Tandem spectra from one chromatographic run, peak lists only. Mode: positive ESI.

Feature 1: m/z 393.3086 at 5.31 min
dominant (> 50 %):
393.3088
major (15–50 %):
254.1445,268.2615,290.2466,335.2988
minor (4–15 %):
98.9826,113.9226,124.9929,126.0513,205.1586,222.1888,235.9743,237.1367,263.1450,269.2760,293.2519,316.9329,327.1726,333.1680,335.0948,336.3038,353.1534,357.0963,367.2207,371.1595,373.1904,382.7292,384.9385

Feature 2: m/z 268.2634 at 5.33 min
dominant (> 50 %):
268.2646
minor (4–15 %):
74.9903,95.0937,109.1036,114.9502,116.9956,123.1033,123.1210,125.1307,135.0790,147.0383,149.1342,155.0402,178.0564,189.1270,191.1124,209.0625,211.2057,212.8148,224.1139,226.2479,233.0594,245.0949,246.0423,250.2625
trace (≤ 4 %):
245.9207

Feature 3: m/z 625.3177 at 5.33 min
dominant (> 50 %):
625.3184
major (15–50 %):
437.2097
minor (4–15 %):
109.1006,122.0332,218.1663,243.2054,309.0650,363.2105,398.1214,415.1780,418.2229,427.2930,435.1939,438.1864,438.2220,446.9477,451.2360,467.2679,514.8713,550.3145,557.2930,557.4150,570.1655,591.1658,596.4534,623.1898,623.3034,623.3287

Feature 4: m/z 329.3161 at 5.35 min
dominant (> 50 %):
148.9868,268.2630,329.3127
major (15–50 %):
269.2700
minor (4–15 %):
77.9328,95.0956,99.0479,114.0648,136.0841,167.0008,181.1576,201.1811,235.0920,251.1537,255.9930,268.7299,269.1898,270.2747,271.0792,275.1318,299.9239,305.1301,309.9293,311.2191,313.7681,327.6906
trace (≤ 4 %):
209.8224,268.1629

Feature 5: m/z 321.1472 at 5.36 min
dominant (> 50 %):
161.0685,177.0918,198.0956,245.0742,319.3013,321.1458
major (15–50 %):
107.0496,121.0706,133.0604,149.1003,165.0251,171.0954,175.0818,176.0828,179.0703,185.0947,186.1438,189.0750,203.1125,216.1031,223.1622,227.0618,229.1289,243.0919,246.0931,263.0836,275.0692,290.1334

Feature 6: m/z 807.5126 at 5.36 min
dominant (> 50 %):
393.3080,394.3148
major (15–50 %):
290.2394,335.3032,437.1895,437.2751,438.1912
minor (4–15 %):
126.0487,161.0533,240.2369,251.1159,262.1521,290.2723,299.3214,331.1488,336.3032,391.2393,393.0975,393.1725,455.1464,547.9282,607.9522,693.4068,699.6479,719.4028,761.3118,796.0300,805.4603

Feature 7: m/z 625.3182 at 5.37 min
dominant (> 50 %):
625.3151
major (15–50 %):
437.2111,438.2134,622.4225
minor (4–15 %):
177.1167,183.0254,196.1212,209.0882,211.0917,213.2036,238.7531,256.8909,277.1808,290.0722,323.1447,337.1911,345.2034,352.1593,353.1390,360.2295,365.1730,369.2353,416.2360,473.2453,473.2842,600.2866,613.1461,623.3299

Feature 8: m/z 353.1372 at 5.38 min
dominant (> 50 %):
353.1407
major (15–50 %):
109.0694,143.0120,202.1469,208.1030,243.0811,245.1445,252.1505,259.2104,267.7589,292.1728,299.2110,307.1029,309.1592,311.1256,312.1248,313.1270,313.2022,321.2240,331.1845,334.2611,335.2145,351.1561,351.2302
minor (4–15 %):
199.9416,250.2277,297.1984,312.2723

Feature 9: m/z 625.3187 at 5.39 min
dominant (> 50 %):
625.3167
major (15–50 %):
437.2112
minor (4–15 %):
110.0374,163.1142,176.0753,189.1063,212.0927,227.1227,231.1199,239.1312,254.9977,255.1628,273.1392,281.1384,326.1583,333.8176,339.1483,339.1733,342.3454,343.1334,437.2170,438.2169,545.3793,587.4138,591.3151,621.1898,622.3998,623.3074

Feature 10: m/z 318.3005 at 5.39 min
dominant (> 50 %):
316.3215,318.3002
major (15–50 %):
113.0585,184.2031,215.1828,227.0567,237.2036,254.2772,264.2588,282.2783,283.1495,283.2767,292.2305,296.1638,298.1351,298.8292,300.2903,301.2960
minor (4–15 %):
168.1696,228.0221,239.1958,240.1935,245.0728,255.0898,256.9259,280.2587,283.2131,298.3103

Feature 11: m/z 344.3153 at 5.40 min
dominant (> 50 %):
308.2944,309.2911,326.3029,344.3174
major (15–50 %):
109.0673,125.0906,127.1454,136.9251,142.0669,165.0632,192.9478,235.2412,240.2334,242.2445,247.1289,248.2025,264.2847,272.1081,278.2844,279.3039,288.2661,306.2703,306.3051,307.2716,325.2789,327.1913,327.3087,334.1811

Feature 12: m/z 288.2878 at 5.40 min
dominant (> 50 %):
95.0878,106.0885,135.0534,137.9837,173.1136,189.1049,202.7694,241.1808,251.2354,266.1309,271.2754,288.2878
major (15–50 %):
113.0558,115.8495,120.9548,133.0615,145.1199,251.2007,264.0746,270.2819,271.3246,272.1901,278.3474

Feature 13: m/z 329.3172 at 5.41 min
dominant (> 50 %):
268.2637
major (15–50 %):
148.9883,269.2630,329.3156
minor (4–15 %):
96.8590,105.0811,123.9211,127.1096,142.9408,149.9952,156.0721,207.1802,212.2116,239.7716,257.0760,261.0229,261.1290,262.1778,267.3134,269.9604,270.2639,271.1086,283.2937,289.1483,295.2440,307.1658,323.8066,327.3414

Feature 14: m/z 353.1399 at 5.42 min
dominant (> 50 %):
142.9351,311.1292,353.1436
major (15–50 %):
161.0962,167.1062,189.1105,203.0330,203.1748,243.1743,245.1321,251.1411,273.1658,308.1321,312.1213,313.1157,313.1458,313.1799,317.1309,317.2123,329.1482,331.1451,331.1994,332.1991,338.2366,338.3390,351.2144
minor (4–15 %):
348.2144

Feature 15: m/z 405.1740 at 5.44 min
dominant (> 50 %):
99.0835,341.1297,361.1440,363.1665,364.1474
major (15–50 %):
113.8610,113.9661,114.9736,172.9415,192.8762,252.0308,253.1023,260.1401,270.9810,277.1446,323.1204,323.1592,352.1895,359.1489,365.1577,366.1607,367.1916,370.2299,371.3022,381.8618,383.1532,386.2075,403.2492

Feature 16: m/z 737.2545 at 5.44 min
dominant (> 50 %):
737.2580
major (15–50 %):
215.1393,272.8372,290.8385,307.9297,337.1622,341.1693,370.1725,379.2429,402.6942,437.1942,438.2156,467.2508,493.2693,497.0754,525.5222,543.1978,544.1962,597.2406,603.7812,634.4011,641.3632,655.2080,717.1268,726.3491,733.5064,734.6703,735.3762

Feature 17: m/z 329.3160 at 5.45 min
dominant (> 50 %):
113.0581,121.1166,148.9920,163.0662,268.2641
major (15–50 %):
109.1048,120.9546,127.1075,159.1157,201.1924,202.0962,216.9167,253.1402,269.2685,270.0389,275.1945,296.2463,307.1659,311.1349,327.3163
minor (4–15 %):
315.8007

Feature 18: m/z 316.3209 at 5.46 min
dominant (> 50 %):
316.3229
major (15–50 %):
106.0847,149.0595,150.0611
minor (4–15 %):
99.0459,102.0955,105.0302,107.0907,111.1188,151.1814,165.1324,170.1927,190.0444,196.1660,246.0829,256.0598,263.2320,269.2779,270.2546,272.2036,276.2381,277.1816,277.2012,281.9830,301.2273,310.7421,312.3781,314.3264

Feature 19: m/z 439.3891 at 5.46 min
dominant (> 50 %):
320.2939,439.3893
major (15–50 %):
321.2970,437.1896
minor (4–15 %):
87.9970,105.0689,108.0954,120.1009,129.0725,155.1145,163.1652,175.0477,193.1000,205.1043,212.2378,230.0752,251.1695,258.9994,296.1162,301.0719,320.3491,322.3023,323.2007,329.1324,333.1452,345.4291,423.7605,437.3015

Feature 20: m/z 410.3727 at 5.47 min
dominant (> 50 %):
348.3221,376.3244,377.3149,410.3768
major (15–50 %):
96.0932,104.0176,119.0873,121.9673,129.0996,191.1757,196.1604,207.0687,223.2008,224.1973,249.1845,263.2352,275.1780,279.1281,312.1285,321.3027,329.2370,343.1635,345.1409,372.1228,394.1826,400.3070,402.7740,407.7066

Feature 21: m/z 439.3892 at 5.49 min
dominant (> 50 %):
320.2943
major (15–50 %):
321.3000,439.3867
minor (4–15 %):
263.2351,333.1306,351.1529,437.1945
trace (≤ 4 %):
160.1232,175.9171,182.9556,190.0882,243.1278,265.1295,285.7124,320.2340,322.3079,339.1077,353.1680,355.1367,370.1685,373.1400,374.1558,377.1695,394.7434,400.0920,407.8390,415.1616,422.2632

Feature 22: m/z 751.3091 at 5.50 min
dominant (> 50 %):
437.1913
major (15–50 %):
337.1053,438.1953
minor (4–15 %):
93.0739,133.1006,251.1410,282.2702,289.1044,303.1171,321.1707,338.1060,345.9171,354.8781,386.1512,435.1979,437.1045,439.2110,440.9174,441.1639,443.2844,475.3463,483.3103,533.6552,592.2444,627.9850,711.9766,732.7791,740.2980

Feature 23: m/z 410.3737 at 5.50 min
dominant (> 50 %):
376.3257,410.3735
major (15–50 %):
97.0646,107.0598,142.1216,153.0924,163.1474,165.1707,167.1550,179.0543,196.1745,221.1138,227.1851,239.9163,272.1149,338.3454,340.1376,348.3270,349.1168,349.1688,349.3227,350.3399,369.1552,372.1177,377.3280,391.1321,405.8372,408.0479

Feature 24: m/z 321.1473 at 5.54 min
dominant (> 50 %):
321.1488
minor (4–15 %):
99.0735,139.1521,146.0919,153.1613,165.0531,179.0037,193.0833,217.1187,228.2385,257.1972,262.2486,281.8727,283.1731,301.2288,319.1813
trace (≤ 4 %):
247.0353

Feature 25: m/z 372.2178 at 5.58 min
dominant (> 50 %):
162.0190,372.2186
major (15–50 %):
255.2295,268.2588
minor (4–15 %):
98.0586,109.1027,114.1433,115.0908,130.9752,135.1136,164.0166,182.9474,187.0674,195.1227,219.1337,224.0155,256.2385,259.2874,269.2709,270.2773,315.1384,335.2583,351.1511,354.2114,354.3499,359.3167,364.7167,369.1627

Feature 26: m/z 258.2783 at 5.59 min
dominant (> 50 %):
258.2793
minor (4–15 %):
76.0775,97.1331,159.0378,159.0754,167.1575,173.0953,179.9762,183.2058,210.9271,216.0298,232.1219,235.8854,236.9833,240.2659,241.2712,253.7480
trace (≤ 4 %):
209.9807,235.1528,256.0119

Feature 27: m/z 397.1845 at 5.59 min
dominant (> 50 %):
315.1293,333.1437,351.1524,369.1584,395.3244
major (15–50 %):
110.0720,111.0747,121.0990,123.0790,125.1151,162.1378,253.1337,262.2131,267.1605,308.2227,315.0657,317.1308,334.8687,337.1035,342.1322,351.2195,352.1552,353.1514,354.3013,357.1500,374.1563,390.1964,395.2023

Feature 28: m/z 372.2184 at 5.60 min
dominant (> 50 %):
162.0200,255.2336,268.2632,372.2180
minor (4–15 %):
83.0515,115.0824,128.8782,131.9786,139.0817,148.0117,161.8974,163.0192,164.0236,205.1185,212.2145,258.0463,258.2840,269.1780,269.2625,291.1912,295.2064,305.2168,333.1423,335.1954,340.2513,351.1413,352.1558,370.3560

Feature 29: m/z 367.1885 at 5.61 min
dominant (> 50 %):
367.1905
major (15–50 %):
127.0356,133.0983,140.0403,140.0568,149.1293,193.1994,195.1338,198.9810,199.0456,229.2101,233.1534,249.0682,256.0215,276.1421,308.1879,327.0859,327.1991,345.1999,349.1837,349.7042,350.2432,351.2196,351.2867,365.1385,365.1912,365.2677,365.6783

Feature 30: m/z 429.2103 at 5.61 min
dominant (> 50 %):
388.1834,389.1847,406.1920
major (15–50 %):
101.0571,159.1231,177.1671,201.1584,221.0605,225.1422,264.2073,316.1293,321.1493,343.1336,351.1509,363.1877,372.2147,387.2125,389.2307,390.1825,407.1919,408.2287,409.1890,409.2315,412.2489,420.1978,424.1904,427.1978,427.3545

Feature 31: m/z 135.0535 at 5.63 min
dominant (> 50 %):
135.0525
major (15–50 %):
111.7128

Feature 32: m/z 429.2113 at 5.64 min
dominant (> 50 %):
388.1838,406.1931
major (15–50 %):
161.1290,175.0424,220.0002,228.1514,228.2415,238.1666,269.2778,326.6688,343.2000,355.6616,379.1923,398.2403,407.1993,408.1925,416.6826,424.2104,424.2518,427.1818,427.2553,427.3627
minor (4–15 %):
125.1485,162.8630,295.0663,299.2593,319.2169,345.2738

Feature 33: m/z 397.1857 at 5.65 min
dominant (> 50 %):
315.1311,333.1392,351.1509,369.1646
major (15–50 %):
157.0674,287.1696,288.1984,313.0938,315.2031,316.1431,318.1336,334.1373,337.2200,352.1630,353.1601,362.2479,379.1609,379.3338,381.2201,395.2574,395.3347
minor (4–15 %):
137.0531,334.6683,357.1425,357.3661,370.1566,374.1623,387.1651

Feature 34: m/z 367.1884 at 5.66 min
dominant (> 50 %):
367.1888
major (15–50 %):
93.0814,139.1191,140.0402,149.0684,161.0884,165.1245,206.0564,230.1895,327.1935,342.1613,345.1847,345.2105,346.2063,347.2200,349.1907,350.2380,351.2511,360.7428,365.1388,365.2370
minor (4–15 %):
217.8077,225.1688,268.0680,320.3083,325.1532,325.1963,343.2069

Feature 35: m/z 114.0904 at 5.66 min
dominant (> 50 %):
114.0910
major (15–50 %):
86.0592

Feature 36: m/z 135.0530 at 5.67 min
dominant (> 50 %):
135.0542
major (15–50 %):
134.8292,135.1149
minor (4–15 %):
133.9784

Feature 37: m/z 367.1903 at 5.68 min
dominant (> 50 %):
367.1925
major (15–50 %):
90.9921,96.0950,140.0388,176.0593,185.0272,249.1495,253.1841,254.1312,257.9789,281.9525,290.1905,303.2010,309.1869,310.2439,320.2584,320.3004,326.1473,327.1920,328.2123,329.2364,346.2015,349.2092,351.1520,351.2116,351.6553,365.2389,365.3377

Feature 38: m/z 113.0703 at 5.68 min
dominant (> 50 %):
86.0690,113.0740
major (15–50 %):
86.2980,87.0015,110.2920

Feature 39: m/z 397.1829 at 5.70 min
dominant (> 50 %):
351.1498
major (15–50 %):
116.0765,159.1205,221.1313,315.1273,316.1255,333.1393,334.1502,351.2043,353.1489,357.1531,369.1574,380.3314,387.1795,394.9169,397.1836
minor (4–15 %):
107.1112,207.1743,258.2857,273.0176,293.0708,305.0081,318.1230,339.1916,341.6943,352.1573,357.2158,395.2687

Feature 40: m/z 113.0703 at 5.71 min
dominant (> 50 %):
86.0580,110.5114
major (15–50 %):
96.5244

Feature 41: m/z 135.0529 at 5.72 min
dominant (> 50 %):
135.0529
major (15–50 %):
89.6238,93.1007,100.4661,117.0816,129.4840,129.6039

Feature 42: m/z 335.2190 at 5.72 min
dominant (> 50 %):
335.2163
major (15–50 %):
194.1764,201.0935,212.2434,266.1342,324.6981,333.0513,333.1457,333.2022,333.2365
minor (4–15 %):
134.1028,173.1345,244.0123,316.2069,330.6854

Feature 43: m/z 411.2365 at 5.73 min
dominant (> 50 %):
371.1667,411.2344
major (15–50 %):
95.0839,96.9920,107.0783,113.1278,119.0872,149.0248,163.1117,184.1464,196.1797,232.1673,237.0536,260.1302,301.1441,345.1221,351.0479,369.1282,370.2142,371.0757,376.1927,377.3276,377.6716,383.2034,392.2379,398.3671,399.1654,408.7671

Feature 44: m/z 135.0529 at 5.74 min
dominant (> 50 %):
135.0549
major (15–50 %):
89.7557,113.3564,117.6526

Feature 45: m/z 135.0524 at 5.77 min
dominant (> 50 %):
135.0525
major (15–50 %):
117.0879

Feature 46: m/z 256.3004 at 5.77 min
dominant (> 50 %):
256.2990
minor (4–15 %):
76.0341,83.0859,91.0538,95.0877,96.0891,99.0774,125.1305,129.9618,139.1110,150.0608,165.1577,175.9802,179.1472,180.1442,181.1627,186.1055,191.1781,198.2520,201.1667,203.1745,217.1565,219.2142,221.1904,231.9369,235.2838,237.1821,239.0880

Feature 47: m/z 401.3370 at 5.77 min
dominant (> 50 %):
282.2786
major (15–50 %):
136.9274,156.1440,171.1356,175.1317,251.1691,255.1341,278.1582,281.2462,283.2839,284.9158,288.1072,290.2278,319.1312,323.1479,334.1409,338.1410,339.2794,351.1487,352.1516,353.1488,359.1599,373.1466,374.6625,385.2577,389.1752,399.3063,401.3361

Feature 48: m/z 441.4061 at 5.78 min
dominant (> 50 %):
322.3088
major (15–50 %):
323.3115,351.1571,355.1504,357.1531,401.2421,441.4034
minor (4–15 %):
93.0680,109.1005,141.0210,170.1561,213.0466,277.0349,293.1320,303.0937,309.3303,323.3482,333.1411,352.1461,355.2450,358.1350,384.1537,399.2446,411.7035,418.2426,420.2095,425.2391,439.3611

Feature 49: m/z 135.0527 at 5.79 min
dominant (> 50 %):
135.0556
major (15–50 %):
98.0940

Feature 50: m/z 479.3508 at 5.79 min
dominant (> 50 %):
296.2948
major (15–50 %):
297.2979,479.3513
minor (4–15 %):
298.3018,405.1629,410.1635
trace (≤ 4 %):
74.9162,97.0665,129.0972,133.1028,183.1060,211.9044,233.1137,238.0130,240.2489,245.0479,269.1079,296.2473,299.2969,340.2767,359.2411,387.1563,404.9398,408.1630,440.2533,461.7506,476.2981,477.7990

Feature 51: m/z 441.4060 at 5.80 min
dominant (> 50 %):
322.3117,441.4053
major (15–50 %):
138.0912,145.0552,155.1465,157.9635,172.9775,227.1369,241.1469,257.1268,288.1479,296.1466,309.7013,311.1907,316.1290,323.3092,333.1384,355.1701,356.1453,357.1398,366.1612,369.1701,371.1774,373.1599,388.2382,392.1609,396.7332,439.7735

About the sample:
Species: Homo sapiens
Acquired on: maXis
This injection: clinical group: healthy; extract: ethanol-water (1:1); material: hand skin swab; method: C18 reverse phase, ESI positive, maXis
Data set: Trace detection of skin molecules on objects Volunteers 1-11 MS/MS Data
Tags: proteomics
